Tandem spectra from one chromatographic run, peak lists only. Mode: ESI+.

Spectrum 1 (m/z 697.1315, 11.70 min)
[697.132,1000], [695.438,37], [694.415,30], [599.484,46], [598.478,85]
[597.481,89], [576.493,33], [575.500,68], [421.217,31], [381.184,35]
[353.156,35], [335.142,34], [329.154,32], [221.113,41], [209.074,30]
[195.100,37], [184.887,32], [181.081,40], [179.066,47], [137.056,75]
[123.043,62], [120.965,71]

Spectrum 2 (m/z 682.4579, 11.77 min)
[682.458,1000], [680.441,28], [679.453,103], [679.340,28], [613.317,32]
[439.190,29], [351.215,36], [329.164,27], [295.150,35], [269.129,33]
[197.078,31], [193.082,33], [183.058,27], [181.083,57], [179.103,44]
[123.040,45]

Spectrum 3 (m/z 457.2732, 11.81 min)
[457.273,1000], [455.339,26], [455.223,44], [329.156,32], [267.114,21]
[255.118,27], [253.128,25], [209.083,28], [193.084,21], [175.035,29]
[163.075,26], [139.071,24], [137.054,44], [123.040,86]

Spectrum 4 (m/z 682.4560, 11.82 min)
[682.455,1000], [680.452,44], [679.447,85], [439.209,27], [389.244,30]
[351.174,36], [345.149,34], [323.149,41], [323.109,25], [309.164,46]
[297.132,26], [281.140,42], [255.116,31], [223.092,30], [209.075,36]
[197.079,30], [195.097,43]

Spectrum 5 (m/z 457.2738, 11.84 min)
[457.274,1000], [455.307,37], [367.175,24], [311.155,21], [277.173,20]
[267.128,20], [253.143,21], [217.100,23], [209.079,39], [205.079,22]
[193.081,21], [183.063,25], [181.082,30], [179.105,20], [137.056,21]
[123.041,87]

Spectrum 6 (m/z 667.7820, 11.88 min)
[667.780,1000], [665.559,58], [665.439,19], [665.340,22], [553.263,20]
[438.292,43], [351.173,19], [311.290,129], [309.126,25], [295.147,22]
[283.263,19], [279.154,18], [267.117,25], [249.113,20], [239.124,18]
[237.110,24], [235.123,18], [193.084,37], [179.066,20], [177.087,18]
[137.055,25], [123.041,51]

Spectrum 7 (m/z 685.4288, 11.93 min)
[685.430,1000], [683.581,67], [683.504,35], [683.441,64], [683.122,82]
[682.791,127], [682.456,307], [682.125,98], [667.781,33], [667.442,23]
[625.502,28], [255.117,24], [251.122,24], [237.109,27], [235.091,31]
[209.075,23], [197.076,40], [195.095,29], [179.066,31], [123.041,44]
[121.060,48]

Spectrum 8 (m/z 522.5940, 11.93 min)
[522.594,1000], [520.399,25], [520.261,27], [519.349,45], [519.254,34]
[357.139,23], [298.347,26], [291.113,20], [265.107,32], [237.108,39]
[221.112,40], [211.089,30], [209.075,23], [194.090,20], [193.078,21]
[191.066,20], [163.068,20], [158.962,21], [137.098,20], [123.041,69]

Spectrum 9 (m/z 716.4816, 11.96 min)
[716.479,1000], [714.626,53], [714.446,60], [713.604,62], [713.468,72]
[713.421,72], [713.341,62], [461.197,66], [437.194,43], [253.101,40]
[251.125,69], [249.105,48], [237.106,44], [209.071,65], [120.965,47]

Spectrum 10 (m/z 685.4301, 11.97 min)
[685.430,1000]

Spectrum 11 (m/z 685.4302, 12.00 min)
[685.430,1000]

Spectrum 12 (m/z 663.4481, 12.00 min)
[663.445,234], [661.474,53], [661.421,43], [661.343,32], [660.432,42]
[608.392,91], [607.386,357], [554.371,35], [552.324,284], [551.321,528]
[497.267,35], [496.267,347], [495.263,1000], [440.197,47], [439.205,299]
[389.247,30], [383.138,96], [377.153,30], [327.074,33], [311.301,45]
[251.129,31], [251.089,37], [215.030,29], [197.077,41], [179.067,35]

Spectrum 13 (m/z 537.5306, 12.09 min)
[537.529,27], [300.308,58], [299.304,191], [283.280,236], [282.278,1000]
[281.293,151], [123.041,24]

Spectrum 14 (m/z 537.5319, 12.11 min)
[537.533,36], [300.306,41], [299.304,194], [284.284,24], [283.281,188]
[282.278,1000], [281.293,156]

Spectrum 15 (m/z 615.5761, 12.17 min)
[615.574,1000], [613.514,30], [613.415,14], [613.312,14], [612.293,15]
[560.504,15], [559.515,33], [383.204,15], [329.153,23], [295.154,16]
[277.133,13], [267.114,16], [255.120,18], [253.102,38], [251.083,13]
[237.109,22], [235.127,25], [223.092,27], [217.104,14], [197.075,21]
[193.082,27], [181.081,16], [123.041,35]

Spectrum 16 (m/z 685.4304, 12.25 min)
[685.430,1000], [683.631,20], [683.565,29], [683.430,36], [683.341,17]
[371.234,17], [325.158,18], [323.139,16], [311.144,25], [293.134,18]
[269.131,16], [255.121,21], [237.108,19], [223.093,26], [209.078,33]
[197.075,50], [195.098,23], [193.083,22], [181.084,25], [137.057,28]
[123.039,42]

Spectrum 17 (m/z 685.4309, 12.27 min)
[685.432,1000], [683.655,18], [683.557,19], [683.432,34], [683.388,20]
[442.160,19], [381.189,22], [329.154,28], [311.146,24], [267.115,21]
[253.144,20], [237.108,43], [217.074,17], [209.077,27], [165.052,25]
[163.072,21], [123.041,28]

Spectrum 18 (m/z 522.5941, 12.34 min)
[522.595,1000], [519.345,27], [519.262,29], [451.254,23], [371.163,21]
[365.195,21], [363.176,20], [351.171,24], [349.161,38], [335.177,20]
[298.345,20], [278.134,21], [265.143,20], [238.110,21], [235.129,39]
[221.114,27], [219.097,28], [205.081,26], [193.080,24], [191.067,24]
[181.082,43], [123.040,55]

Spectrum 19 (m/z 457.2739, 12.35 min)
[457.275,1000], [455.332,24], [455.274,22], [455.224,38], [267.113,20]
[237.112,26], [209.076,30], [183.059,19], [177.090,22], [137.056,45]
[123.039,46], [121.062,20], [95.046,17]

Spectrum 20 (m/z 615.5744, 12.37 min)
[615.577,1000], [613.551,82], [613.289,45], [383.205,56], [329.155,69]
[293.132,45], [251.124,51], [225.112,43], [217.101,51], [211.094,55]
[209.070,75], [197.075,84], [195.100,62], [181.081,118], [137.054,85]

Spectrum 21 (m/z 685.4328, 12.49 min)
[685.432,1000], [683.600,40], [683.430,52], [683.343,33], [682.407,26]
[629.532,25], [353.190,33], [339.139,37], [329.156,27], [323.145,29]
[293.139,25], [268.128,26], [267.121,33], [255.117,36], [253.102,29]
[239.083,28], [237.112,30], [221.115,33], [211.095,24], [193.082,32]
[181.086,40], [121.065,30]

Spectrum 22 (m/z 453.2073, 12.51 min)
[451.305,349], [451.224,822], [375.210,394], [307.145,331], [267.121,554]
[265.103,372], [263.127,361], [237.107,334], [223.094,446], [221.114,290]
[209.077,1000], [203.105,320], [195.096,309], [181.083,435], [165.090,309]
[165.051,282], [153.056,334], [124.048,290], [123.040,323], [89.061,286]

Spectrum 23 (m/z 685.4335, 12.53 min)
[685.432,1000], [683.632,40], [683.419,81], [683.324,30], [397.222,31]
[385.177,33], [369.186,31], [367.166,26], [323.141,30], [277.137,36]
[269.139,27], [255.119,49], [237.107,26], [209.082,35], [197.073,39]
[195.097,35], [195.063,26], [181.083,30], [123.042,81]

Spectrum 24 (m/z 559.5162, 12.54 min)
[559.516,1000], [557.459,81], [557.408,69], [557.360,48], [557.286,54]
[269.129,36], [251.119,38], [237.108,51], [211.093,34], [209.078,51]
[197.076,35], [195.097,43], [191.105,32], [181.084,44], [123.042,54]
[101.070,32]

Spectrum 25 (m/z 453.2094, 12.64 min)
[451.223,621], [450.343,347], [450.203,288], [393.185,339], [335.180,318]
[333.166,380], [267.119,281], [251.122,460], [237.104,420], [233.111,343]
[223.094,456], [221.077,277], [209.076,380], [197.077,675], [193.082,387]
[183.062,318], [181.082,540], [123.040,1000]

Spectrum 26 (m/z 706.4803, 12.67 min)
[706.479,1000], [703.542,61], [363.178,49], [329.155,45], [251.122,66]
[223.098,50], [193.081,49], [181.081,82], [123.043,81]

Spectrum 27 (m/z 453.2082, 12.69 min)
[453.202,531], [451.276,942], [451.228,900], [451.198,792], [450.198,516]
[393.225,477], [321.136,404], [311.197,392], [309.166,381], [295.106,362]
[293.135,315], [281.116,346], [277.144,304], [251.124,331], [237.109,381]
[223.091,346], [221.114,427], [209.079,688], [193.082,481], [187.038,408]
[181.085,419], [179.106,315], [179.068,377], [177.087,346], [163.074,492]
[153.051,350], [123.041,1000], [121.063,327]

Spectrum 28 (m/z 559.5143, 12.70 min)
[559.515,1000], [557.460,62], [557.400,46], [557.357,99], [341.150,44]
[321.136,43], [315.140,44], [295.150,60], [267.084,45], [249.110,41]
[239.120,50], [237.109,63], [223.094,58], [197.078,47], [196.102,43]
[195.098,44], [193.082,63], [151.071,42], [124.046,46], [123.043,101]

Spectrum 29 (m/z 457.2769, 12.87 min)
[457.277,1000], [455.261,37], [455.225,38], [325.160,20], [311.155,21]
[271.113,22], [267.132,23], [255.125,25], [237.109,33], [223.093,25]
[209.079,40], [207.095,20], [197.078,39], [183.065,26], [181.085,24]
[179.068,32], [165.051,20], [137.059,22], [123.041,61]

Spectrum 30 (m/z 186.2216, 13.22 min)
[186.222,43], [150.959,44], [148.962,62], [143.958,35], [133.976,22]
[132.948,26], [130.950,39], [129.968,25], [128.964,121], [127.974,43]
[126.968,390], [120.965,33], [119.970,54], [118.968,336], [117.978,112]
[117.957,33], [116.972,1000], [115.963,53], [114.957,108], [102.956,35]
[100.958,63], [99.969,42], [98.962,209], [84.946,49], [75.947,32]

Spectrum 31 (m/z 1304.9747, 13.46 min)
[1304.968,199], [713.957,107], [712.961,45], [711.954,205], [704.961,100]
[703.958,472], [702.958,112], [701.960,1000], [685.958,112], [684.957,28]
[683.955,253], [681.972,31], [622.032,61]

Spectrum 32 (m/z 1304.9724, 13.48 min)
[1304.974,134], [714.951,27], [713.958,129], [711.956,179], [704.964,67]
[703.957,462], [702.965,102], [701.960,1000], [685.946,98], [684.959,36]
[683.949,167], [681.967,29], [622.018,32]

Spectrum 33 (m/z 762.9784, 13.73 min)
[740.962,70], [739.963,354], [737.968,61], [722.967,61], [721.952,375]
[696.981,170], [695.973,291], [677.964,389], [675.976,104], [622.035,97]
[603.025,61], [602.024,250], [540.015,87], [457.983,55], [140.069,1000]

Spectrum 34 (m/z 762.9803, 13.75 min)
[740.977,61], [739.962,315], [722.940,118], [721.956,344], [719.968,47]
[696.971,53], [695.972,477], [693.985,62], [678.965,139], [677.964,497]
[644.004,151], [622.026,89], [602.020,257], [540.017,135], [520.006,48]
[141.066,44], [140.068,1000]

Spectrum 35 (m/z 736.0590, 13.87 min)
[695.967,46], [645.014,153], [644.009,1000], [622.027,393], [602.011,36]
[377.017,111], [149.009,95], [131.002,77], [115.038,86]

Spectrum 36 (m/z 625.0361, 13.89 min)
[623.032,181], [622.029,1000], [558.018,40], [540.006,118], [477.990,46]
[475.993,26], [455.988,23], [393.971,27]

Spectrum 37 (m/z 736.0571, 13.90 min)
[645.005,146], [644.010,1000], [623.023,71], [622.032,482], [602.023,47]
[377.015,88], [149.014,67], [131.000,133], [115.036,97]

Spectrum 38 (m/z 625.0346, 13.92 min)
[623.032,172], [622.029,1000], [558.017,39], [540.007,107], [477.990,42]
[475.994,22], [455.987,22], [393.971,23]

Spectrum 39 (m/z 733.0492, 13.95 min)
[645.016,116], [644.009,1000], [623.028,110], [622.028,504], [377.019,72]
[131.002,152], [115.036,84]

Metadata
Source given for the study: food metagenome
Instrument: maXis
Preparation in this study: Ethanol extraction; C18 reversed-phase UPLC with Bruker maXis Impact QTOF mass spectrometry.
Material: food
Extract: ethanol
Method: C18 RP-UPLC, Bruker maXis Impact QTOF
Title: ONR - Human Diet - QTOF
Accession: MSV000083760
